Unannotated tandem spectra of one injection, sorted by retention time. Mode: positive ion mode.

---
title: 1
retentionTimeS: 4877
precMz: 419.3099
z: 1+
mz_array: [275.104,127.066,401.361,293.203,402.202,148.976,359.118,361.204,289.260,373.309]
intensity_array: [100,40,30,26,19,14,12,8,6,4]

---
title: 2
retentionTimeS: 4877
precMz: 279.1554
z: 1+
mz_array: [149.021,219.038,201.043,205.971,95.084,207.971,109.100,206.971,107.084,121.100]
intensity_array: [100,54,52,41,37,35,34,31,26,26]

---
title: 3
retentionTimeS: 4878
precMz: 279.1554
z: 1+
mz_array: [261.179,205.135,235.009,148.930,236.825,219.029,163.091,233.160,167.039,221.112]
intensity_array: [100,68,32,24,21,14,14,13,11,11]

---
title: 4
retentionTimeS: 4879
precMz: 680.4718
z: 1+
mz_array: [662.304,663.414,624.444,620.322,622.232,621.326,594.922,644.486,564.594,575.538]
intensity_array: [100,75,65,28,27,15,12,11,11,10]

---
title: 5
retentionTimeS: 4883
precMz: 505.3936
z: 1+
mz_array: [487.362,488.382,445.137,496.851,447.180,463.245,469.394,446.129,460.208,470.347]
intensity_array: [100,47,39,32,19,13,12,11,8,8]

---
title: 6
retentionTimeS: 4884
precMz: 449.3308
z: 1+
mz_array: [431.321,391.107,432.250,389.201,290.066,390.205,406.717,179.021,433.207,308.359]
intensity_array: [100,47,34,31,18,14,12,12,11,10]

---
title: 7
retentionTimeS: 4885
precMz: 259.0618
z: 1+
mz_array: [241.199,216.924,242.104,199.188,215.133,90.108,203.061,240.151,201.176,157.064]
intensity_array: [100,75,54,27,19,16,15,15,15,14]

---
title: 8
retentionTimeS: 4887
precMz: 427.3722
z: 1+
mz_array: [111.043,101.058,129.053,185.115,312.918,147.062,300.951,123.116,234.109,324.319]
intensity_array: [100,57,56,11,7,7,6,5,5,5]

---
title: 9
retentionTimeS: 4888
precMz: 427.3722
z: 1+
mz_array: [269.177,287.181,409.262,367.124,128.966,410.222,315.203,185.063,369.194,391.253]
intensity_array: [100,31,20,13,12,10,8,5,4,4]

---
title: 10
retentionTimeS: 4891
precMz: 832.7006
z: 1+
mz_array: [184.064,814.562,185.027,745.616,815.711,355.090,823.123,773.593,395.276,772.766]
intensity_array: [100,13,11,6,6,5,4,4,4,4]

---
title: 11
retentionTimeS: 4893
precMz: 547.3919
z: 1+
mz_array: [305.134,193.010,263.015,133.084,292.231,291.229,547.398,179.024,248.207,134.088]
intensity_array: [100,10,10,8,4,4,3,3,3,2]

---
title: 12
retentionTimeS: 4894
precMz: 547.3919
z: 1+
mz_array: [305.100,435.218,530.352,529.472,323.170,487.252,489.157,488.245,417.266,435.832]
intensity_array: [100,64,39,28,21,10,8,5,5,3]

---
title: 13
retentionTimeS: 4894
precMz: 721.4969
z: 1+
mz_array: [184.070,185.074,133.084,247.201,291.227,186.074,121.063,124.998,147.078,165.089]
intensity_array: [100,20,12,10,7,6,4,3,3,2]

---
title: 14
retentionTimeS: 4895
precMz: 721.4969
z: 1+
mz_array: [705.531,704.748,183.974,662.425,703.849,291.287,679.627,664.388,706.398,661.744]
intensity_array: [100,17,16,8,8,5,4,4,4,3]

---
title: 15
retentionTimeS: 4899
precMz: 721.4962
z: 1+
mz_array: [183.985,703.539,661.541,704.521,663.344,595.334,185.017,662.279,660.817,685.425]
intensity_array: [100,40,16,12,12,8,6,6,5,5]

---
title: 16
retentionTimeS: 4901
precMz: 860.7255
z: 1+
mz_array: [184.003,842.705,802.119,843.642,185.057,800.554,675.617,801.503,589.591,604.378]
intensity_array: [100,15,15,13,11,10,9,8,7,7]

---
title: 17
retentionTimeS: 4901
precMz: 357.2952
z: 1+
mz_array: [115.037,332.933,287.003,224.975,314.921,296.918,273.969,207.972,315.006,286.889]
intensity_array: [100,19,19,16,14,13,12,11,11,9]

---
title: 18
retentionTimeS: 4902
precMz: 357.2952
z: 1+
mz_array: [245.148,339.203,297.125,115.093,227.232,340.252,283.157,299.073,133.069,298.128]
intensity_array: [100,49,29,28,27,18,12,11,10,10]

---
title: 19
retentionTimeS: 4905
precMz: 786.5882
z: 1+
mz_array: [184.110,768.522,727.587,769.727,726.455,754.495,392.257,685.604,239.088,670.519]
intensity_array: [100,9,8,6,6,4,4,3,3,3]

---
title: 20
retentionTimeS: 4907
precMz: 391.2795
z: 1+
mz_array: [279.064,148.941,113.071,261.033,166.998,373.234,331.146,333.150,374.273,349.162]
intensity_array: [100,81,34,26,17,11,5,4,3,2]

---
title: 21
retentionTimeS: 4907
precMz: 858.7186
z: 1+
mz_array: [183.995,185.055,840.576,841.661,594.517,186.106,799.870]
intensity_array: [100,6,5,5,3,3,2]

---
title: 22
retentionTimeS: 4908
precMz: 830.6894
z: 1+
mz_array: [184.019,770.665,812.664,592.864,813.728]
intensity_array: [100,4,3,3,3]

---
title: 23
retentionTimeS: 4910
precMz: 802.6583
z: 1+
mz_array: [183.986,742.702,784.863,793.635,785.727,545.501,645.074,559.341,543.525,707.342]
intensity_array: [100,11,6,5,4,3,3,2,2,2]

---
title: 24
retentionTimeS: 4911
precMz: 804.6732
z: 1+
mz_array: [184.014,786.697,787.520,663.571,184.844,621.673,761.701,591.559,745.398,768.842]
intensity_array: [100,22,12,8,5,5,3,3,3,3]

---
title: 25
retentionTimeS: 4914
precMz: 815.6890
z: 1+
mz_array: [815.696,184.001,797.732,798.628,755.501,753.511,559.140,537.482,585.361,786.046]
intensity_array: [100,51,32,17,16,11,6,6,5,4]

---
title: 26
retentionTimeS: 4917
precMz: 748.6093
mz_array: [183.964,730.524,364.257,731.536,688.417,185.026,607.658,563.563,385.325,705.646]
intensity_array: [100,24,15,14,12,11,9,7,6,5]

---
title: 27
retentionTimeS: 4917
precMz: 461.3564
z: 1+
mz_array: [222.973,223.974,224.975,149.021,137.998,109.100,179.023,95.084,205.971,161.997]
intensity_array: [100,34,28,25,13,10,8,6,6,6]

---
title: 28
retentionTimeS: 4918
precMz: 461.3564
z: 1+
mz_array: [443.313,403.196,401.049,289.156,444.190,141.173,419.243,459.194,417.192,387.312]
intensity_array: [100,70,61,43,43,27,17,17,17,16]

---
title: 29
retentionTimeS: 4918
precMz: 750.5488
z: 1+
mz_array: [184.071,400.991,185.074,398.989,399.991,387.283,186.075,361.268,316.898]
intensity_array: [100,23,20,10,8,7,7,3,3]

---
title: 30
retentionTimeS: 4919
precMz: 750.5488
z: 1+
mz_array: [691.671,184.094,732.581,692.755,390.257,364.378,707.645,690.345,731.841,387.083]
intensity_array: [100,86,65,61,57,41,32,28,25,21]

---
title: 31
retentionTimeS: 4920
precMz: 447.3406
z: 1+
mz_array: [149.021,205.958,222.976,265.984,264.977,209.985,175.954,433.379,220.084,439.345]
intensity_array: [100,5,5,4,4,3,3,3,3,3]

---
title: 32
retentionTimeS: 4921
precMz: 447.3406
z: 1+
mz_array: [289.131,141.067,307.165,429.388,99.132,149.023,389.129,430.155,387.062,412.363]
intensity_array: [100,66,38,16,10,6,6,4,4,4]

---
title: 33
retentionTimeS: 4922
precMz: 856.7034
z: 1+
mz_array: [184.003,838.728,797.759,592.522,769.357]
intensity_array: [100,5,5,3,2]

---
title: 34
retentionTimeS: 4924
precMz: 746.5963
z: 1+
mz_array: [183.997,605.589,547.347,729.591,703.485,728.654,686.243,727.595,687.145,688.222]
intensity_array: [100,41,11,8,5,5,3,3,3,3]

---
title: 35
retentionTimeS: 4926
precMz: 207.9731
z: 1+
mz_array: [190.159,165.200,148.124,166.069,191.164,180.119,149.108,189.165,126.170,178.090]
intensity_array: [100,54,52,46,44,39,34,28,22,15]

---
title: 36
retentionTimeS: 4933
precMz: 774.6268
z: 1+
mz_array: [184.068,756.822,731.798,757.752,714.149,591.786,386.358,478.494,691.231,738.555]
intensity_array: [100,10,8,6,5,5,5,4,3,3]

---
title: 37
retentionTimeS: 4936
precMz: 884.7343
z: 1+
mz_array: [184.007,867.273,824.755,866.341,184.935,868.236,799.934,616.810,628.564,825.950]
intensity_array: [100,12,6,5,4,4,3,3,3,3]

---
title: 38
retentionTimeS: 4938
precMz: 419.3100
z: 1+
mz_array: [149.021,360.834,135.079,361.167,207.962,222.972,123.115,318.962,275.965,137.999]
intensity_array: [100,42,28,11,11,10,9,9,8,6]

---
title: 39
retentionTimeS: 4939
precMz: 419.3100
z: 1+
mz_array: [275.064,127.100,401.287,293.157,359.140,149.075,402.190,85.108,361.259,363.143]
intensity_array: [100,40,36,29,17,13,12,7,5,4]

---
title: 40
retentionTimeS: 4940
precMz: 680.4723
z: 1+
mz_array: [662.624,663.589,624.449,620.246,650.172,622.105,671.528,622.901,608.401,311.356]
intensity_array: [100,78,34,30,22,16,13,9,9,9]

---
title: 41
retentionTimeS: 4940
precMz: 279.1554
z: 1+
mz_array: [149.021,219.037,206.970,205.970,222.974,261.216,109.100,121.100,201.043,218.904]
intensity_array: [100,51,32,31,29,28,26,23,23,22]

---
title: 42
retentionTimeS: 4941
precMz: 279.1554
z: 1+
mz_array: [261.229,205.025,149.085,233.199,219.040,221.149,262.179,237.236,215.204,251.192]
intensity_array: [100,96,27,25,22,21,17,13,10,10]

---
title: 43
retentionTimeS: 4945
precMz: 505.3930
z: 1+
mz_array: [487.385,445.159,488.348,447.313,469.247,496.662,429.312,475.344,446.126,463.253]
intensity_array: [100,33,31,21,14,14,9,8,8,6]

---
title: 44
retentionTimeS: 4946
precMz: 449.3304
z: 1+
mz_array: [431.432,389.204,391.298,432.335,405.221,291.279,179.100,403.374,433.305,413.084]
intensity_array: [100,53,34,18,16,15,15,11,10,8]

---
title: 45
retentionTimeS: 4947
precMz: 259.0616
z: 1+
mz_array: [241.132,217.065,242.131,199.144,231.190,212.081,213.204,200.092,195.958,167.939]
intensity_array: [100,63,43,34,21,14,12,12,11,11]

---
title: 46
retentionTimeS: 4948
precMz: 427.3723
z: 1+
mz_array: [111.042,129.053,101.058,185.114,312.917,147.063,300.950,269.205,330.957,203.125]
intensity_array: [100,55,48,9,7,6,5,4,4,4]

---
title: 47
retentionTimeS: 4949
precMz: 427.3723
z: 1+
mz_array: [269.186,287.231,409.358,129.082,367.085,315.210,410.229,369.204,185.149,110.981]
intensity_array: [100,28,18,14,12,9,7,4,4,3]

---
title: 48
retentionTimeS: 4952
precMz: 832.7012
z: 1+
mz_array: [184.009,814.661,185.011,815.694,774.822,355.222,771.970,659.567,691.888]
intensity_array: [100,6,6,6,4,2,2,2,2]

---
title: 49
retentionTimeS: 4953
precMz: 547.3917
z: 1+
mz_array: [305.134,193.010,263.014,133.084,467.213,292.229,109.100,97.100,207.961,100.111]
intensity_array: [100,17,10,9,4,4,3,3,2,2]

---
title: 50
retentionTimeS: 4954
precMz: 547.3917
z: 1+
mz_array: [305.058,435.181,530.456,529.400,323.159,487.171,417.246,489.203,488.265,511.316]
intensity_array: [100,52,40,22,14,11,8,7,4,3]

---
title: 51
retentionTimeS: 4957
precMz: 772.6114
mz_array: [184.051,754.557,712.228,763.476,729.510,755.541,713.713,700.780,752.982,631.830]
intensity_array: [100,19,16,11,11,10,6,6,5,5]

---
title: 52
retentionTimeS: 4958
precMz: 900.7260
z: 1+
mz_array: [184.041,883.927,841.650,883.001,601.635,603.691,882.013,520.522,842.848,840.760]
intensity_array: [100,91,86,69,49,40,24,24,22,19]

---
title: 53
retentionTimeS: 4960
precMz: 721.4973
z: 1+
mz_array: [184.036,661.531,703.526,663.084,185.069,702.793,537.643,677.147,686.913,636.332]
intensity_array: [100,26,24,17,17,13,11,9,8,7]

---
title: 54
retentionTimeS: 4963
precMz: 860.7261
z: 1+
mz_array: [184.006,843.398,185.031,802.895,842.456,773.569,186.059,801.976,800.713,817.225]
intensity_array: [100,31,22,13,13,12,12,11,11,9]

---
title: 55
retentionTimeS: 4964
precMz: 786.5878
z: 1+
mz_array: [184.019,768.751,727.586,726.689,756.797,769.728,740.683,724.291,491.378,742.284]
intensity_array: [100,20,17,14,13,10,5,4,4,4]

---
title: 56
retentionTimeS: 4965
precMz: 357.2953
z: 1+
mz_array: [245.236,339.334,115.088,297.113,357.300,340.311,227.118,133.040,315.148,269.215]
intensity_array: [100,78,28,28,24,16,16,13,12,11]

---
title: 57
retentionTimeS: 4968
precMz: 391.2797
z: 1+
mz_array: [279.101,148.958,166.985,261.195,373.202,331.170,374.207]
intensity_array: [100,78,16,14,10,4,2]

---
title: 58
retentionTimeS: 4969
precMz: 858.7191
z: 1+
mz_array: [184.001,185.009,675.824,841.854,841.154]
intensity_array: [100,3,3,3,3]

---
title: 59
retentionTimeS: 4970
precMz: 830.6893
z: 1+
mz_array: [183.981,812.690,771.350,574.692]
intensity_array: [100,4,4,2]

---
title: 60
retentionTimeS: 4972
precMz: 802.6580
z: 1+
mz_array: [183.999,784.836,759.063,546.647,743.633,619.774,532.383,519.424,742.362,785.666]
intensity_array: [100,8,6,4,4,3,3,3,3,3]

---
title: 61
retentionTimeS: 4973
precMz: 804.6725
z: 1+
mz_array: [184.024,786.559,745.525,787.673,591.372,744.654,186.057,663.583,185.074,760.536]
intensity_array: [100,18,11,10,7,6,6,6,5,5]

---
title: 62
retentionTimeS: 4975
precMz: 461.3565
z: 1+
mz_array: [222.973,149.021,223.975,179.024,459.181,137.998,224.975,109.099,403.222,95.084]
intensity_array: [100,48,32,24,19,19,12,10,9,9]

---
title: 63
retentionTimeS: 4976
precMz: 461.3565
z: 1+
mz_array: [401.265,443.342,403.215,444.173,289.207,303.329,155.034,417.041,387.267,402.326]
intensity_array: [100,93,80,80,46,29,26,21,19,16]

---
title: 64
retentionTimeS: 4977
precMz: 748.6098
mz_array: [184.091,730.409,364.304,731.479,607.621,185.085,688.377,689.726,739.536,385.326]
intensity_array: [100,24,16,14,10,8,8,6,6,6]

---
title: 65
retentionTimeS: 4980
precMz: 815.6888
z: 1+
mz_array: [797.596,183.982,559.630,798.519,757.296,773.463,755.640,532.544,545.584,756.630]
intensity_array: [100,87,24,19,15,14,14,12,12,12]

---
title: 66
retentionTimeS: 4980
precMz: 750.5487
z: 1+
mz_array: [184.071,400.991,185.074,398.990,399.991,186.075,387.284,316.900,124.999,361.267]
intensity_array: [100,20,19,11,9,6,6,3,2,2]

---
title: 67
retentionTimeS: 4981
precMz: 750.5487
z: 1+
mz_array: [732.330,691.887,364.252,183.988,390.258,690.279,692.763,733.139,185.073,706.056]
intensity_array: [100,88,83,79,69,57,54,52,32,28]

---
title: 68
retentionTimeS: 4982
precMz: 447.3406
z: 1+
mz_array: [149.021,205.962,207.964,266.979,265.999,224.975,222.970,355.841]
intensity_array: [100,12,6,6,6,4,4,3]

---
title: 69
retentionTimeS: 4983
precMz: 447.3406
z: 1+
mz_array: [289.092,141.067,307.233,429.341,85.089,430.293,387.074,149.016,431.071,389.326]
intensity_array: [100,67,35,12,9,7,6,4,3,3]

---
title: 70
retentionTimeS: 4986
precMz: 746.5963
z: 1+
mz_array: [184.009,605.576,547.367,729.563,728.716,703.553,686.472,687.709]
intensity_array: [100,46,15,10,9,5,4,2]

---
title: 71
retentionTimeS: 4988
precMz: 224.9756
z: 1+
mz_array: [207.196,164.083,165.186,179.085,180.180,197.133,182.213,137.093,123.017,196.117]
intensity_array: [100,11,10,9,6,5,5,4,4,4]

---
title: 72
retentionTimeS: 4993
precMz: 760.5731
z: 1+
mz_array: [183.985,743.475,742.359,547.386,619.774,431.088,505.185,700.330,281.084,702.347]
intensity_array: [100,10,8,8,5,5,4,4,3,3]

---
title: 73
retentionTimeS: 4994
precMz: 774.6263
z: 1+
mz_array: [183.973,731.678,756.774,715.656,757.644,714.494,633.558,716.463,510.537,703.029]
intensity_array: [100,11,9,8,7,6,5,4,3,3]

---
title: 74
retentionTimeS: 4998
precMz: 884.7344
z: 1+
mz_array: [184.022,867.094,824.576,799.717,825.455,866.096,184.952,826.963,602.761,839.966]
intensity_array: [100,12,10,5,5,4,3,3,3,3]

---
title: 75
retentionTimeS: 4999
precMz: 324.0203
mz_array: [263.979,264.939,306.257,305.259,266.156,207.198,268.293,307.074,193.222,296.709]
intensity_array: [100,47,16,13,7,3,3,2,2,2]

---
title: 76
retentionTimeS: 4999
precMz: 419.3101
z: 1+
mz_array: [149.021,360.833,135.079,264.980,361.171,318.964,109.099,179.025,359.035,123.078]
intensity_array: [100,53,27,12,11,11,9,8,8,8]

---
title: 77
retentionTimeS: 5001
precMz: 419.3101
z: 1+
mz_array: [275.199,127.068,293.149,401.316,359.162,148.956,402.280,361.173,274.048,403.072]
intensity_array: [100,45,37,34,25,11,11,9,7,5]

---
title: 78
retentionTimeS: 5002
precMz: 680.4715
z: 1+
mz_array: [662.505,663.478,624.391,620.351,622.208,621.295,636.121,637.109,671.312,608.488]
intensity_array: [100,65,55,32,19,17,14,12,11,9]

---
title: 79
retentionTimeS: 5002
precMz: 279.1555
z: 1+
mz_array: [149.021,219.037,201.044,218.905,95.084,261.213,109.100,121.100,123.115,261.161]
intensity_array: [100,47,27,27,27,24,23,20,20,20]

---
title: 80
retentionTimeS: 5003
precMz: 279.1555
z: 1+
mz_array: [261.267,205.148,219.074,243.156,233.218,262.091,167.008,221.275,237.187,149.067]
intensity_array: [100,84,40,26,23,18,17,16,9,9]

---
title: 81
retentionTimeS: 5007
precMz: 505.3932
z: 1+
mz_array: [487.415,488.321,497.031,445.185,447.266,459.348,446.126,417.360,462.844,429.234]
intensity_array: [100,71,48,46,46,20,19,16,16,13]

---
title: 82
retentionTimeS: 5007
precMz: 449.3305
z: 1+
mz_array: [431.353,391.147,389.117,432.215,405.354,142.135,413.111,291.239,433.147,406.298]
intensity_array: [100,42,29,26,15,13,12,11,10,9]

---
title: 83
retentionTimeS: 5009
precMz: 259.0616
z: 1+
mz_array: [241.068,217.044,199.191,156.975,242.063,203.132,175.109,240.107,185.043,198.177]
intensity_array: [100,67,33,29,28,19,19,17,17,16]

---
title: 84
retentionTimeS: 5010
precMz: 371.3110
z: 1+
mz_array: [195.033,129.053,111.042,101.058,116.967,133.084,268.259,285.006,285.902,104.991]
intensity_array: [100,79,74,37,27,22,21,19,15,15]

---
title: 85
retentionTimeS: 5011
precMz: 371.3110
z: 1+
mz_array: [259.109,355.061,241.122,147.015,128.982,353.262,311.121,354.303,268.336,329.167]
intensity_array: [100,30,27,19,17,17,9,8,6,3]

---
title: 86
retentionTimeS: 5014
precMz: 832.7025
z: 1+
mz_array: [184.016,814.668,185.091,772.734,773.669,355.136,745.711,691.750,788.419,789.451]
intensity_array: [100,15,9,6,4,4,3,3,3,3]

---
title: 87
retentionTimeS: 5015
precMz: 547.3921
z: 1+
mz_array: [305.134,193.010,263.014,133.084,467.215,207.964,121.062,292.229,95.084,291.228]
intensity_array: [100,13,11,8,4,3,3,2,2,2]

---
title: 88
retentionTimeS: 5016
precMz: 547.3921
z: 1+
mz_array: [305.100,435.256,530.365,323.141,529.563,486.968,489.258,417.155,539.019,511.233]
intensity_array: [100,48,33,19,14,10,8,7,5,4]

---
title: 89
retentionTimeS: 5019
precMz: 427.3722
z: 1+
mz_array: [111.043,129.053,101.058,185.113,312.916,300.950,203.124,295.146,234.108,269.207]
intensity_array: [100,59,52,10,9,8,6,6,6,5]

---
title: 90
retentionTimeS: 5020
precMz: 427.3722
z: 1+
mz_array: [269.141,287.182,409.266,366.963,128.977,315.225,410.312,427.373,111.040,369.219]
intensity_array: [100,29,19,14,14,12,10,9,5,4]

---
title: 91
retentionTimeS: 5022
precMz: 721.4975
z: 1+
mz_array: [184.003,703.584,702.912,704.546,677.383,661.674,663.265,185.067,595.371,712.393]
intensity_array: [100,31,19,16,10,10,10,9,8,8]

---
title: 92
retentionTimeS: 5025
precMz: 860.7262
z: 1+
mz_array: [184.020,842.943,186.039,185.080,800.459,843.841,589.899,803.095,773.672,578.827]
intensity_array: [100,24,22,22,21,21,13,10,7,7]

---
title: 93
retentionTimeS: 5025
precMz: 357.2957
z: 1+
mz_array: [115.037,287.002,332.932,224.976,296.917,314.922,272.912,273.972,116.968,283.112]
intensity_array: [100,28,18,16,16,10,10,9,9,8]

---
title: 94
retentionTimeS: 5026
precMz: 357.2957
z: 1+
mz_array: [339.162,245.214,115.070,299.194,315.193,133.051,113.145,283.226,340.282,297.250]
intensity_array: [100,94,38,29,25,19,17,17,17,16]

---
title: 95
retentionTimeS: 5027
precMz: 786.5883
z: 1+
mz_array: [184.050,768.538,769.408,726.555,727.615,773.713,691.896,751.889,743.671,476.424]
intensity_array: [100,13,11,7,7,7,5,5,5,4]

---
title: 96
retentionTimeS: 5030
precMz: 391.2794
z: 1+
mz_array: [279.121,148.988,113.096,261.131,166.952,373.329,71.080,374.249,331.111]
intensity_array: [100,86,26,20,19,8,6,3,3]

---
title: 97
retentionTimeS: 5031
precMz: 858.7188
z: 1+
mz_array: [183.999,841.579,840.576,185.065,799.844,594.553]
intensity_array: [100,5,5,3,3,2]

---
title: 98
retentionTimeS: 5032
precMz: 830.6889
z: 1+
mz_array: [183.999,575.186,574.462,812.709,592.513,821.350]
intensity_array: [100,3,3,3,2,2]

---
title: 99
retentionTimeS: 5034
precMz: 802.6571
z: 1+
mz_array: [184.057,784.673,759.585,785.511,546.497,742.629,679.618,538.649,690.717,629.779]
intensity_array: [100,13,6,6,6,6,4,3,3,3]

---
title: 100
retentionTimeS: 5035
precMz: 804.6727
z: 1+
mz_array: [184.027,786.760,745.730,787.671,185.092,744.448,591.562,663.587,608.876,186.153]
intensity_array: [100,21,15,13,8,5,5,4,4,4]

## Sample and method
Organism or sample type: Homo sapiens
Acquired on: LTQ Orbitrap Velos
Preparation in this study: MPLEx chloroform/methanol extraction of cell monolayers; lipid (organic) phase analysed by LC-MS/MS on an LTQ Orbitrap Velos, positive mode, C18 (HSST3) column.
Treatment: mock infection
Strain: Calu-3
Extract: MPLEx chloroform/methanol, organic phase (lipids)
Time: 12 h
Material: cultured lung cells, lipid extract
Method: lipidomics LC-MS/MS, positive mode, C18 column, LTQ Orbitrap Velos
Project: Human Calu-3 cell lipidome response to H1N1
